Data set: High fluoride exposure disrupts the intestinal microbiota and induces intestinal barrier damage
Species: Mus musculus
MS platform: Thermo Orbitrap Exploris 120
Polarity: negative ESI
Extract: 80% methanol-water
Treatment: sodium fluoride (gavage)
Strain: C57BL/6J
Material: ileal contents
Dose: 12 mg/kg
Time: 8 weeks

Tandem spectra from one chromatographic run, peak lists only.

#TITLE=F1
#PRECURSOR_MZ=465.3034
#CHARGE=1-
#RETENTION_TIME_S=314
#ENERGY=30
Peak m/z,int
96.9599,7
465.3027,100
//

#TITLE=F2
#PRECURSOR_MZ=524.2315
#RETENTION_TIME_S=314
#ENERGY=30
Peak m/z,int
78.9589,13
79.9573,2
152.9954,100
171.0064,4
179.0255,3
192.0335,1
275.1193,3
283.2622,1
341.1648,1
437.2662,50
492.2025,1
494.1819,2
509.2083,3
524.2293,42
//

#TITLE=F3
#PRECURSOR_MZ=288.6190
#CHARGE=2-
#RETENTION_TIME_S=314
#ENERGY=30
Peak m/z,int
96.9598,3
288.6185,100
480.2769,3
481.2809,1
//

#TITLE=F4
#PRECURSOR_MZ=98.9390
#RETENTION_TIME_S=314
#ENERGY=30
Peak m/z,int
55.0187,2
68.0048,1
98.9389,100
//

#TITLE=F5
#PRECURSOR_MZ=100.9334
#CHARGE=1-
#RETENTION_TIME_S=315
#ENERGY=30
Peak m/z,int
99.9258,1
100.9333,100
100.9564,1
101.0245,1
//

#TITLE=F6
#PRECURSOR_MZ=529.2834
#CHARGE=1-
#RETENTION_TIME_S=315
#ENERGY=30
Peak m/z,int
96.9601,1
100.9336,1
116.9291,1
529.2824,100
//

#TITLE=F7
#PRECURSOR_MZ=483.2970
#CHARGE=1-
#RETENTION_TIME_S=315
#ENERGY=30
Peak m/z,int
100.9335,5
152.9954,12
227.0323,6
255.2324,91
256.2365,2
483.2957,100
//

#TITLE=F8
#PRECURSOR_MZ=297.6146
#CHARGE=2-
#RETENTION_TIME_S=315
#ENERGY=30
Peak m/z,int
96.9599,8
98.9558,1
134.8941,2
136.8916,1
297.6161,100
496.2727,3
497.2751,6
498.2745,2
//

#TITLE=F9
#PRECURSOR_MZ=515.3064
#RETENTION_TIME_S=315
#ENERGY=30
Peak m/z,int
57.2570,100
//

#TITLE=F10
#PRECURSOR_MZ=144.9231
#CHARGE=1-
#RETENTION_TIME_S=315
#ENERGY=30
Peak m/z,int
100.9333,100
101.9336,2
116.9283,1
144.9230,2
//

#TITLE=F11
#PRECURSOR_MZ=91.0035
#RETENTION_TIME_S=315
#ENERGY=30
Peak m/z,int
44.9981,100
//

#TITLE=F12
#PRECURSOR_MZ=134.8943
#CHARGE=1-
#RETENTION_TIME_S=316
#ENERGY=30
Peak m/z,int
134.8661,2
134.8943,100
134.9155,1
134.9213,1
//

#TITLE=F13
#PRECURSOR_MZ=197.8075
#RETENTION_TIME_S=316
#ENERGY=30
Peak m/z,int
160.8418,24
162.8387,67
197.8075,100
//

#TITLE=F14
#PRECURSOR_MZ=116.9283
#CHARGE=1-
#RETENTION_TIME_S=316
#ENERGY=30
Peak m/z,int
99.9256,2
116.9282,100
//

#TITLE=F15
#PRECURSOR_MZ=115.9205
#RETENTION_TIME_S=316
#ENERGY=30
Peak m/z,int
99.9256,5
115.9204,100
//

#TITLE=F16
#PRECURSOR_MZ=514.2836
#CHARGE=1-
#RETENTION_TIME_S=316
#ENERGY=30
Peak m/z,int
513.2845,3
514.0797,1
514.2827,100
514.4439,1
514.4850,1
//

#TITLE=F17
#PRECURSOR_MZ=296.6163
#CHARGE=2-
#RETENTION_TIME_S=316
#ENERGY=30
Peak m/z,int
96.9599,34
134.8944,13
136.8919,5
296.6163,65
298.1169,100
496.2718,13
497.2754,34
498.2750,8
//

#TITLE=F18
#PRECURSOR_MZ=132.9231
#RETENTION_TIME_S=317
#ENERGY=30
Peak m/z,int
100.9333,26
115.9204,100
116.9203,4
132.9230,42
//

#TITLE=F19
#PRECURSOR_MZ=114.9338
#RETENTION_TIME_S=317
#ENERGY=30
Peak m/z,int
97.9311,1
99.9256,2
114.9337,100
//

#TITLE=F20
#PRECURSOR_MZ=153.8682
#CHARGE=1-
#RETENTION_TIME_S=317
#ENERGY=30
Peak m/z,int
153.8683,100
//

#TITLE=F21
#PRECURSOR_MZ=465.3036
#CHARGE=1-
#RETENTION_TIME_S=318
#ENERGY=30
Peak m/z,int
96.9599,8
465.3027,100
//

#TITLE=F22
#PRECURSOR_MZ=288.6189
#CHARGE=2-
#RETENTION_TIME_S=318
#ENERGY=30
Peak m/z,int
96.9599,3
288.6186,100
480.2773,3
481.2835,1
//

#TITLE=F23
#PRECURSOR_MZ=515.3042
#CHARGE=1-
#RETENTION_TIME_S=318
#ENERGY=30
Peak m/z,int
57.2570,2
515.2980,100
//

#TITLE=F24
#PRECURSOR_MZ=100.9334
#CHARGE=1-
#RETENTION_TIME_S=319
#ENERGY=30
Peak m/z,int
99.9257,1
100.9333,100
//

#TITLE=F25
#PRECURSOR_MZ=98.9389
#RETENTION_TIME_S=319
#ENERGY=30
Peak m/z,int
55.0188,2
71.0137,1
98.9389,100
//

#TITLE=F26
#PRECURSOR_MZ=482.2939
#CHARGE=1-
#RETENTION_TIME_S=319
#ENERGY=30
Peak m/z,int
96.9600,1
100.9334,1
152.9955,1
255.2325,6
482.2929,100
//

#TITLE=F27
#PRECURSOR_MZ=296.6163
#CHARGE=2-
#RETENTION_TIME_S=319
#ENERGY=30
Peak m/z,int
96.9599,34
134.8944,22
136.8915,9
296.6163,68
298.1167,100
496.2722,11
497.2768,28
498.2758,9
//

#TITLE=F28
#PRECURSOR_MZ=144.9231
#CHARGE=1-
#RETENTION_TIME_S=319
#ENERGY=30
Peak m/z,int
100.9333,100
101.9336,2
144.9228,2
//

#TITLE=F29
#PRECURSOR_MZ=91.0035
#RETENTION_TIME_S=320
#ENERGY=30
Peak m/z,int
44.9981,100
//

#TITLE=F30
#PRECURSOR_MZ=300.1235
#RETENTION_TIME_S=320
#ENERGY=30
Peak m/z,int
80.9121,1
113.9415,1
134.8942,4
136.8913,4
137.8922,1
138.0194,7
144.9831,1
149.0975,2
199.8506,9
200.8511,2
300.1232,100
//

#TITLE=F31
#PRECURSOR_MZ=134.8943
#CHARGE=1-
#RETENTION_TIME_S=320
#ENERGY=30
Peak m/z,int
134.8661,2
134.8943,100
134.9215,1
//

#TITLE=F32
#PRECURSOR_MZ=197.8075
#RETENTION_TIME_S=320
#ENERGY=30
Peak m/z,int
160.8418,25
162.8387,65
197.8075,100
//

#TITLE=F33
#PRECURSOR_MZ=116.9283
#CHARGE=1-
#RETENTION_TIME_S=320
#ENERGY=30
Peak m/z,int
99.9257,1
116.9282,100
//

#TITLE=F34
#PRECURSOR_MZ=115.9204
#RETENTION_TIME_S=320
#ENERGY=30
Peak m/z,int
99.9256,6
115.9204,100
//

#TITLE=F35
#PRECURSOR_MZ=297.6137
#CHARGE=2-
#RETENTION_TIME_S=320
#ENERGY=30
Peak m/z,int
96.9599,8
134.8946,4
136.8915,1
297.6160,100
496.2731,2
497.2743,6
498.2758,2
//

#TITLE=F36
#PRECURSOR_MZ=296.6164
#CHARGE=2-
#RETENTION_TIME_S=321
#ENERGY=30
Peak m/z,int
96.9599,33
134.8943,21
136.8912,8
296.6162,71
298.1171,100
298.6157,4
496.2735,12
497.2761,26
498.2747,8
//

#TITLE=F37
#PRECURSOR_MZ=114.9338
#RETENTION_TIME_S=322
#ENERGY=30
Peak m/z,int
97.9311,2
99.9255,3
114.9337,100
//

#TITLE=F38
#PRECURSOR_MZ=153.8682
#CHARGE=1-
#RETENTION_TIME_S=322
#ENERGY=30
Peak m/z,int
153.0184,1
153.8683,100
153.9008,1
//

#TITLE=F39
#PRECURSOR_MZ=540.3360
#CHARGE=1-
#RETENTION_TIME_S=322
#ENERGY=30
Peak m/z,int
60.0343,1
60.0385,4
96.9599,1
116.9286,2
152.9963,1
255.2334,3
301.1356,1
480.3099,1
540.3345,100
//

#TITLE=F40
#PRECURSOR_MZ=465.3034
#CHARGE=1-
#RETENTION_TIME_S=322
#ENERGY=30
Peak m/z,int
96.9599,8
465.3025,100
//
